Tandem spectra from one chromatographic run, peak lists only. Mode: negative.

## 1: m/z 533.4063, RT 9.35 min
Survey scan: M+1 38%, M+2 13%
126.905,4
213.188,4
312.293,3
457.316,2
473.385,100
474.387,34
475.381,10

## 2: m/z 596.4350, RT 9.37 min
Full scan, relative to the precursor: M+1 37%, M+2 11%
111.034,4
126.905,4
269.251,16
531.371,6
533.353,12
534.356,6
535.354,4
596.436,100

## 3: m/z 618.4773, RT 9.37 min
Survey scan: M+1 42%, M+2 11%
126.905,6
267.235,6
363.188,26
364.177,5
531.371,20
532.379,10
533.368,5
601.451,17
602.453,10
616.459,10
618.477,100

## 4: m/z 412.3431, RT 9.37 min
341.562,100

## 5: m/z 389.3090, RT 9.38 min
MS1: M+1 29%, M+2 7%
329.290,100

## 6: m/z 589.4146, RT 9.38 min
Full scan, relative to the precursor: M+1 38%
112.985,5
126.905,11
239.200,8
255.197,100
255.234,16
256.200,12
256.239,10
257.211,24
281.242,6
333.212,29
337.170,6
349.206,47
350.215,8
355.317,5
589.413,64

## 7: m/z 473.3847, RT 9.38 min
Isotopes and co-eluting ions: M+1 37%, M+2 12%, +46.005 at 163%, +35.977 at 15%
301.216,22
473.387,100

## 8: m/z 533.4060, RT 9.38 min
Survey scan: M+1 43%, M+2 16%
126.905,26
213.185,35
214.192,3
319.198,7
473.384,100
474.385,31
475.382,8

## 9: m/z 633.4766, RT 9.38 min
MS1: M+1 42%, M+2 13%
126.904,10
281.249,98
282.250,10
633.476,100

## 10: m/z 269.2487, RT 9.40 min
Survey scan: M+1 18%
262.012,1
269.249,100

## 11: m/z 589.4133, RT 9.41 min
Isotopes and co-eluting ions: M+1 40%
116.928,7
222.988,8
239.201,21
255.198,100
255.230,8
256.196,15
256.235,19
257.203,8
257.213,13
257.239,10
282.253,9
349.204,41
350.204,13
350.213,15
589.413,99

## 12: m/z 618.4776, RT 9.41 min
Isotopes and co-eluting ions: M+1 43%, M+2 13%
126.905,12
363.186,39
364.185,20
531.371,20
532.365,19
532.378,10
601.452,24
602.454,21
616.427,6
616.456,11
618.476,100

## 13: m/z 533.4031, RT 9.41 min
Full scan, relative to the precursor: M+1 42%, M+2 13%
126.905,7
192.066,3
213.185,14
214.190,4
219.090,3
319.196,8
473.384,100
474.388,36
474.651,3
475.388,5

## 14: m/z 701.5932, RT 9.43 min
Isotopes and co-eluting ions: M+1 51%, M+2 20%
126.906,3
312.293,5
313.293,2
329.169,2
641.573,100
641.611,3
642.575,71
643.573,15
655.406,2

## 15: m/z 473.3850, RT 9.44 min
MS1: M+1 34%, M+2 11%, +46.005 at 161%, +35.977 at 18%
412.333,11
473.387,100

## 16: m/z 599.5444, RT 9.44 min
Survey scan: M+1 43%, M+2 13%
126.905,3
269.249,100
270.252,19

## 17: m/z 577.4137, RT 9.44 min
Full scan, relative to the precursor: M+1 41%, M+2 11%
213.184,9
227.201,42
229.181,9
243.196,38
257.211,19
269.246,16
270.253,23
324.250,6
333.214,7
349.205,42
350.211,7
525.235,6
545.262,8
577.414,100

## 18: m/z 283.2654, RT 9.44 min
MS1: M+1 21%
282.254,71
283.264,100

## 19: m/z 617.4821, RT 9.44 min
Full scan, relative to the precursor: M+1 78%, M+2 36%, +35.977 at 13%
126.905,31
284.270,12
363.186,100
364.186,34
474.324,11
531.372,83
532.376,33
601.407,12
601.454,56
602.453,26
603.450,14
617.488,23

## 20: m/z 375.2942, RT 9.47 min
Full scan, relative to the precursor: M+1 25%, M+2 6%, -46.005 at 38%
281.249,100

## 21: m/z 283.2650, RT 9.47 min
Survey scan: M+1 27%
282.252,81
283.265,100

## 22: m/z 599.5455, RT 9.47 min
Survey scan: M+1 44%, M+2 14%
124.924,4
126.904,6
269.249,100
270.252,16
533.353,2
534.350,2
535.347,3

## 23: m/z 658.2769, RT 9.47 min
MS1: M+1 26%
326.312,42
656.449,44
656.482,100

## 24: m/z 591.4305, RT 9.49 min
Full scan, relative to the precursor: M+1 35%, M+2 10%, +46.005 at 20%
161.099,3
255.197,3
257.213,100
258.205,2
258.215,12
259.221,2
297.270,2
333.210,11
334.224,3
349.207,2
533.356,4
591.431,24

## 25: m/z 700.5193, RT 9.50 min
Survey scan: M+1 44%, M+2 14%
312.290,7
476.272,2
641.571,100
642.575,42
643.570,2
700.518,80

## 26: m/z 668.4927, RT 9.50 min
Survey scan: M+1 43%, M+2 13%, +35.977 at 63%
113.024,13
119.034,56
126.904,8
143.034,10
161.045,16
179.056,81
180.054,9
608.477,6
620.478,9
668.491,100

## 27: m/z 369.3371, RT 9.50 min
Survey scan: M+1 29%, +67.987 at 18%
369.337,100
369.775,8

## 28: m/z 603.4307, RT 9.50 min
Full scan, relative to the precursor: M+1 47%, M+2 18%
122.978,15
126.906,62
269.252,30
271.229,11
349.209,13
590.034,14
601.443,12
601.474,11
603.429,100

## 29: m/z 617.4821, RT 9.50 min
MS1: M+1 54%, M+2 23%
122.977,44
126.899,15
126.906,65
198.015,14
252.798,14
363.185,79
364.183,19
531.371,40
531.478,15
532.379,52
533.381,24
534.390,16
598.415,18
601.451,100
602.453,43
603.449,22
617.481,32

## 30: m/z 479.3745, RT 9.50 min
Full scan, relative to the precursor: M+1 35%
479.451,100

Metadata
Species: Asparagopsis taxiformis
Mass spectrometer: Bruker timsTOF
Sampling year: 2022
Time: Spring
Material: gametophyte thalli
Sample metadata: month: 4; temp: 18
Study: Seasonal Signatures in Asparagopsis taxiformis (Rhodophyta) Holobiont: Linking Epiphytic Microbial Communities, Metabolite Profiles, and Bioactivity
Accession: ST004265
